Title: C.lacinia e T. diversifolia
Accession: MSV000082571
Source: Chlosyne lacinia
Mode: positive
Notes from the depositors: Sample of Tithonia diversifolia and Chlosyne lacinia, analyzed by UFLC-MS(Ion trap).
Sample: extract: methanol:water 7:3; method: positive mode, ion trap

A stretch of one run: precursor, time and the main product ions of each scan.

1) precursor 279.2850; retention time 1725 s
[149.085, 52],[173.086, 3]
[201.097, 6],[205.130, 13]
[219.121, 100],[221.117, 5]
[260.055, 3],[264.025, 4]

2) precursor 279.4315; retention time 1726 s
[149.132, 37],[191.179, 5]
[201.087, 15],[205.114, 18]
[219.112, 100]

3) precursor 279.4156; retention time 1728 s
[81.086, 5],[149.117, 50]
[201.104, 11],[205.056, 24]
[219.132, 100],[220.117, 5]
[221.085, 6],[223.085, 3]
[233.117, 3]

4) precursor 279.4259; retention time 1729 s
[149.105, 25],[201.072, 17]
[204.253, 3],[205.170, 13]
[219.143, 100],[236.961, 4]

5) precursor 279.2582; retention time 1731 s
[149.160, 43],[183.117, 3]
[201.188, 19],[205.195, 9]
[219.137, 100],[223.063, 5]
[245.211, 5],[261.242, 4]

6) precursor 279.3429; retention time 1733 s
[149.180, 31],[201.135, 14]
[204.811, 4],[205.142, 16]
[219.093, 100],[233.148, 7]
[237.995, 8]

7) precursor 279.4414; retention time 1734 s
[149.128, 32],[167.055, 3]
[173.207, 4],[201.054, 14]
[205.114, 21],[219.132, 100]
[223.210, 3]

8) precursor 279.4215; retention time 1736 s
[149.106, 48],[201.071, 20]
[205.150, 13],[219.099, 100]
[256.773, 4],[263.179, 4]

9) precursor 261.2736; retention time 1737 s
[175.211, 32],[189.169, 4]
[197.210, 6],[215.123, 62]
[215.250, 6],[219.117, 23]
[225.101, 39],[233.149, 5]
[242.242, 4],[243.199, 100]

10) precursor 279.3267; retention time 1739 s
[149.101, 31],[173.099, 5]
[183.117, 4],[194.098, 5]
[201.076, 19],[205.188, 22]
[219.145, 100],[221.117, 4]
[234.179, 7]

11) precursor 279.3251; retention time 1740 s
[149.096, 59],[167.117, 6]
[201.032, 4],[205.062, 25]
[211.086, 5],[219.116, 100]
[251.086, 9],[261.221, 7]

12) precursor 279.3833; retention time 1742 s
[149.134, 36],[201.050, 14]
[205.126, 22],[219.126, 100]

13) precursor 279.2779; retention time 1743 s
[149.111, 73],[167.179, 5]
[173.211, 5],[187.180, 5]
[201.044, 12],[201.251, 4]
[205.184, 30],[219.119, 100]

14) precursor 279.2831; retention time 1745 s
[149.124, 36],[201.173, 7]
[205.165, 11],[219.101, 100]
[243.205, 4]

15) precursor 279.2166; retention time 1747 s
[149.114, 46],[191.056, 4]
[201.098, 13],[204.813, 4]
[205.179, 34],[217.148, 5]
[219.147, 100],[223.228, 5]
[237.931, 3]

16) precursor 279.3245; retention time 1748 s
[149.102, 23],[201.104, 7]
[204.829, 3],[205.161, 10]
[219.124, 100]

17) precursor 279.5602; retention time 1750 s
[149.128, 41],[167.055, 5]
[201.126, 21],[202.117, 3]
[205.146, 19],[219.138, 100]
[251.275, 3]

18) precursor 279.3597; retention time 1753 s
[149.130, 31],[201.132, 7]
[205.164, 11],[219.117, 100]
[223.147, 4],[262.055, 3]

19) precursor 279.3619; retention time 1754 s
[149.089, 38],[201.127, 7]
[205.134, 19],[219.116, 100]
[221.055, 3],[233.098, 8]
[243.215, 5]

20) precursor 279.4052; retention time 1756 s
[149.116, 21],[201.115, 26]
[205.138, 11],[219.115, 100]
[261.243, 3]

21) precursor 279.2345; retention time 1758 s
[135.054, 3],[149.152, 36]
[194.011, 8],[201.040, 5]
[205.089, 21],[205.255, 11]
[209.242, 3],[219.146, 100]
[255.992, 4]

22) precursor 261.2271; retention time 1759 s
[161.179, 8],[187.210, 11]
[189.148, 11],[201.187, 27]
[202.992, 9],[215.155, 78]
[219.272, 4],[219.898, 22]
[225.148, 9],[236.898, 23]
[243.233, 100]

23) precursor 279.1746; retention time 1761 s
[149.135, 35],[201.150, 17]
[205.022, 8],[205.227, 4]
[219.136, 100],[237.961, 4]

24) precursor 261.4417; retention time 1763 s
[165.210, 12],[169.147, 4]
[171.180, 9],[173.117, 9]
[175.179, 18],[175.961, 18]
[183.180, 11],[197.131, 4]
[199.140, 10],[201.170, 30]
[203.211, 10],[215.149, 70]
[217.179, 13],[225.242, 6]
[237.992, 7],[242.304, 26]
[243.174, 100],[250.992, 5]

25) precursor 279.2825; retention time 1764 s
[149.142, 38],[199.211, 5]
[201.089, 19],[205.119, 23]
[219.104, 100],[261.297, 6]

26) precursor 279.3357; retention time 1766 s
[149.143, 97],[189.117, 6]
[199.211, 16],[201.107, 22]
[205.116, 40],[219.117, 100]
[222.274, 10],[252.742, 14]

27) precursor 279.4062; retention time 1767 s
[149.115, 26],[201.139, 7]
[205.184, 20],[217.068, 3]
[219.131, 100],[233.086, 6]

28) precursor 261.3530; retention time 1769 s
[119.116, 22],[173.148, 37]
[197.211, 31],[199.147, 7]
[201.095, 15],[214.965, 50]
[215.233, 97],[217.024, 23]
[243.140, 100]

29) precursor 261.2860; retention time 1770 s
[143.158, 29],[161.023, 7]
[165.085, 29],[169.116, 14]
[171.117, 14],[176.117, 18]
[181.085, 9],[187.148, 71]
[197.117, 30],[200.997, 97]
[203.149, 26],[215.240, 73]
[217.239, 6],[225.118, 23]
[233.172, 3],[242.210, 11]
[243.142, 100]

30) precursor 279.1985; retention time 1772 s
[149.119, 35],[201.143, 16]
[205.122, 12],[219.090, 100]
[241.992, 4],[252.242, 3]

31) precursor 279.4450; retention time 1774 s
[149.065, 40],[173.117, 3]
[201.114, 21],[204.889, 6]
[205.167, 13],[219.138, 100]
[261.196, 5]

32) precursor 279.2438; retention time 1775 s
[149.160, 40],[163.054, 6]
[179.180, 9],[194.023, 4]
[201.109, 29],[205.156, 16]
[219.131, 100]

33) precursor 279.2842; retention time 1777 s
[149.109, 25],[201.077, 17]
[205.140, 8],[219.137, 100]
[221.086, 4],[237.992, 4]
[261.118, 3],[263.211, 6]

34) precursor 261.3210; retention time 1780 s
[145.054, 13],[161.052, 5]
[164.147, 8],[173.188, 49]
[181.148, 13],[187.148, 10]
[189.148, 14],[193.117, 18]
[197.179, 17],[199.023, 22]
[215.165, 83],[225.242, 11]
[233.242, 16],[243.141, 100]

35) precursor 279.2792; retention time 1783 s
[149.097, 36],[201.074, 16]
[205.110, 17],[219.138, 100]

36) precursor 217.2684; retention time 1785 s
[81.073, 4],[134.961, 87]
[148.992, 62],[170.180, 97]
[174.930, 65],[175.066, 12]
[175.904, 100],[201.148, 67]

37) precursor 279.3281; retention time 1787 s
[149.083, 62],[173.211, 3]
[201.120, 28],[204.915, 11]
[205.136, 10],[219.145, 100]

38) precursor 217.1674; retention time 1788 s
[134.082, 6],[146.180, 5]
[149.054, 6],[156.992, 23]
[174.977, 100],[193.016, 18]

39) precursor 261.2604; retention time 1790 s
[135.148, 23],[173.116, 7]
[198.242, 28],[199.086, 13]
[201.148, 28],[203.144, 35]
[214.086, 23],[215.221, 62]
[216.211, 16],[219.179, 3]
[225.165, 24],[242.054, 10]
[242.277, 22],[243.135, 100]

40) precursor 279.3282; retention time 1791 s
[149.130, 28],[172.992, 5]
[201.116, 17],[204.858, 4]
[205.168, 9],[219.105, 100]
[246.992, 4]

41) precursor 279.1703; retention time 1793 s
[149.117, 62],[167.146, 9]
[196.023, 7],[199.211, 7]
[201.164, 13],[219.156, 100]
[221.053, 3],[233.148, 3]
[261.224, 14],[263.211, 10]

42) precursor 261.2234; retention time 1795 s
[135.178, 4],[163.117, 6]
[201.150, 8],[203.122, 8]
[215.155, 73],[219.898, 10]
[225.147, 4],[229.273, 10]
[243.172, 100],[251.742, 13]

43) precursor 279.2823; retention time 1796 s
[149.119, 54],[201.118, 25]
[204.867, 6],[205.133, 20]
[219.135, 100],[223.115, 4]
[251.086, 9],[261.242, 4]

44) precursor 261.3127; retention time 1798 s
[117.116, 4],[133.055, 4]
[143.147, 5],[157.148, 10]
[192.929, 30],[193.992, 8]
[201.165, 20],[203.210, 25]
[213.148, 9],[215.152, 100]
[216.180, 8]

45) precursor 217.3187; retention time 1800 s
[160.211, 70],[172.054, 50]
[173.083, 16],[176.205, 100]
[193.865, 10]

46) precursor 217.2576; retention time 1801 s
[148.054, 78],[149.047, 47]
[157.206, 6],[158.148, 100]
[175.036, 62],[175.867, 81]
[176.099, 40],[198.179, 75]

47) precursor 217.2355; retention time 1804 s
[83.079, 12],[174.928, 75]
[175.175, 11],[189.117, 100]
[192.959, 25]

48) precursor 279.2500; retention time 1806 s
[149.143, 38],[201.101, 4]
[205.154, 26],[219.135, 100]
[233.196, 5]

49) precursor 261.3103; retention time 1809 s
[183.148, 6],[189.199, 16]
[192.961, 11],[199.186, 14]
[201.180, 32],[215.197, 27]
[217.123, 11],[219.992, 10]
[243.213, 100]

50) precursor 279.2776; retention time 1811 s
[149.088, 43],[201.050, 22]
[205.089, 18],[219.109, 100]
[232.961, 8],[262.304, 5]

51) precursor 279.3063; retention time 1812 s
[149.100, 38],[201.156, 11]
[205.089, 39],[219.144, 100]
[222.242, 4],[261.211, 8]
